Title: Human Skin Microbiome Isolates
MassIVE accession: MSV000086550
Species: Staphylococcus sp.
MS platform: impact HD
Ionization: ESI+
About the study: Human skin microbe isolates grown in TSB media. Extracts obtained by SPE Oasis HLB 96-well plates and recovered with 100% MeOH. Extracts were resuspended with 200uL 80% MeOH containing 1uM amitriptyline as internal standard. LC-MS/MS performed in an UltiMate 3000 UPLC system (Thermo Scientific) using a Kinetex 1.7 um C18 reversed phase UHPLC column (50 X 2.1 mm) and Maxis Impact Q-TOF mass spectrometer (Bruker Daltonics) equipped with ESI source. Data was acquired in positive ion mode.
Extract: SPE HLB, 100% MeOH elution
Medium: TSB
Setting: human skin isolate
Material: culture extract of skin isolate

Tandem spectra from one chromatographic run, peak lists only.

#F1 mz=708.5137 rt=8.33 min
strong (>30%): 495.2658 551.3271 552.3293 607.3897 608.3944 663.4522 664.4564
medium (5-30%): 226.9357 439.1971 496.2645

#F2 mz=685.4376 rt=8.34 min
strong (>30%): 685.4373

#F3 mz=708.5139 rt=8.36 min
strong (>30%): 495.2638 551.3271 552.3297 607.3901 608.3975 663.4544
medium (5-30%): 496.2660 497.2661 609.4016 664.4587

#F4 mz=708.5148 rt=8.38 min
strong (>30%): 495.2626 551.3267 552.3323 607.3894 608.3948 663.4572 664.4572
medium (5-30%): 439.1991 496.2682 609.3953

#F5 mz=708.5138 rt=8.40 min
strong (>30%): 495.2621 551.3271 552.3315 607.3903 608.3939 663.4523 664.4574
medium (5-30%): 439.1992 496.2663 609.4010

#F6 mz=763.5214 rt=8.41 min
strong (>30%): 101.0407
medium (5-30%): 102.0425 102.0988 226.9333 551.3302 607.3897
weak (<5%): 100.0797

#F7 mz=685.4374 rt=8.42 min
strong (>30%): 685.4374

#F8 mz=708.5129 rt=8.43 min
strong (>30%): 495.2622 551.3279 607.3906 608.3955 663.4554
medium (5-30%): 439.1962 496.2696 552.3303 609.4028 664.4591

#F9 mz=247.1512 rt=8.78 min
strong (>30%): 124.0598 148.0628
medium (5-30%): 125.0634 165.0913
weak (<5%): 107.0311

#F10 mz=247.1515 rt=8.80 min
strong (>30%): 124.0599
medium (5-30%): 107.0300 125.0644 148.0624 165.0893

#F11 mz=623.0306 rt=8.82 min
strong (>30%): 477.9848 540.0041 558.0156 623.0297
medium (5-30%): 331.9434 393.9656 413.9694 415.9653 455.9808 475.9894

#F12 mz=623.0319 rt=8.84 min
strong (>30%): 477.9890 540.0030 558.0126 623.0311
medium (5-30%): 393.9642 413.9723 415.9708 455.9821 457.9789 475.9907

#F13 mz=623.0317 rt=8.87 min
strong (>30%): 540.0048 623.0325
medium (5-30%): 331.9438 393.9589 413.9723 415.9657 455.9841 475.9875 477.9830 558.0145

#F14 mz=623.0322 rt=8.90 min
strong (>30%): 477.9868 540.0039 558.0164 623.0317
medium (5-30%): 393.9648 413.9691 415.9669 455.9804 475.9921 620.7056

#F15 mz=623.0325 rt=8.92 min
strong (>30%): 477.9864 540.0043 623.0304
medium (5-30%): 158.9415 331.9448 393.9632 413.9690 455.9805 475.9930 558.0125

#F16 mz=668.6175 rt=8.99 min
strong (>30%): 226.9337 283.2506 311.2831
medium (5-30%): 90.9449 158.9400 216.9054 284.2587 312.2850 668.6221
weak (<5%): 148.9585

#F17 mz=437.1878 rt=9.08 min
strong (>30%): 437.1876
medium (5-30%): 176.0462 184.8673 229.1438 435.2021

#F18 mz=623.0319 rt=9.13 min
strong (>30%): 477.9848 540.0032 623.0314
medium (5-30%): 331.9446 393.9634 413.9698 415.9683 455.9830 475.9888 558.0150

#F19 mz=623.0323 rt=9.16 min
strong (>30%): 393.9619 477.9870 540.0040 558.0118 623.0312
medium (5-30%): 331.9433 413.9706 415.9672 455.9835 475.9880

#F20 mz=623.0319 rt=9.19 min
strong (>30%): 477.9850 540.0045 558.0150 623.0311
medium (5-30%): 393.9622 413.9691 415.9641 455.9829 475.9892 541.0078

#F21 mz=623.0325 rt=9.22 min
strong (>30%): 477.9853 540.0036 558.0167 623.0319
medium (5-30%): 331.9430 393.9632 413.9695 415.9648 455.9822 475.9896

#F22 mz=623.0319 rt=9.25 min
strong (>30%): 540.0040 558.0160 623.0312
medium (5-30%): 226.9347 393.9632 413.9721 415.9650 455.9824 475.9898 477.9865

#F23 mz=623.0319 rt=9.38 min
strong (>30%): 477.9854 540.0043 558.0150 623.0312
medium (5-30%): 331.9426 393.9631 413.9709 415.9669 455.9831 475.9897

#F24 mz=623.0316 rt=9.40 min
strong (>30%): 477.9850 540.0042 558.0134 623.0315
medium (5-30%): 331.9442 393.9622 413.9709 415.9673 455.9825 475.9898

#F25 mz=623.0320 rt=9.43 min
strong (>30%): 477.9850 540.0038 558.0150 623.0312
medium (5-30%): 331.9430 393.9629 413.9709 415.9666 455.9830 475.9886

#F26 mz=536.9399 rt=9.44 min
strong (>30%): 129.0751 169.1118 263.1245
medium (5-30%): 70.0308 197.1109 217.1128 226.1379 240.1156 264.1278 389.1787

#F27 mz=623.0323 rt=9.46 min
strong (>30%): 477.9859 540.0041 558.0167 623.0316
medium (5-30%): 331.9443 393.9632 413.9702 415.9658 455.9832 475.9888

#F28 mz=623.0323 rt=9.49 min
strong (>30%): 477.9856 540.0037 558.0136 623.0316
medium (5-30%): 331.9430 393.9637 413.9721 415.9654 455.9823 475.9893

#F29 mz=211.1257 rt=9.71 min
strong (>30%): 70.0299 98.0293 114.0628 138.1032 154.0507 183.1280 211.1264
medium (5-30%): 122.9959 134.9978 155.1297

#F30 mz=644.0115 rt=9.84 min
strong (>30%): 644.0101
medium (5-30%): 70.0301 84.0469 86.0641 129.0743 143.0589 169.0786 171.0529 211.1228 622.0270

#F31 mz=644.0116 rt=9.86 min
strong (>30%): 644.0103
medium (5-30%): 86.0281 129.0750 155.0582 171.0556 197.1121 211.1266 302.9277 622.0269
weak (<5%): 295.1812

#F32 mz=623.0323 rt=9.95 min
strong (>30%): 477.9854 540.0039 558.0153 623.0320
medium (5-30%): 331.9441 393.9638 413.9700 415.9655 455.9828 475.9892

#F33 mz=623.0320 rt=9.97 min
strong (>30%): 477.9857 540.0037 558.0143 623.0311
medium (5-30%): 331.9442 393.9637 413.9700 415.9653 455.9816 475.9893

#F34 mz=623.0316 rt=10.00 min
strong (>30%): 477.9849 540.0040 558.0145 623.0310
medium (5-30%): 331.9435 393.9632 413.9698 415.9655 455.9838 475.9888
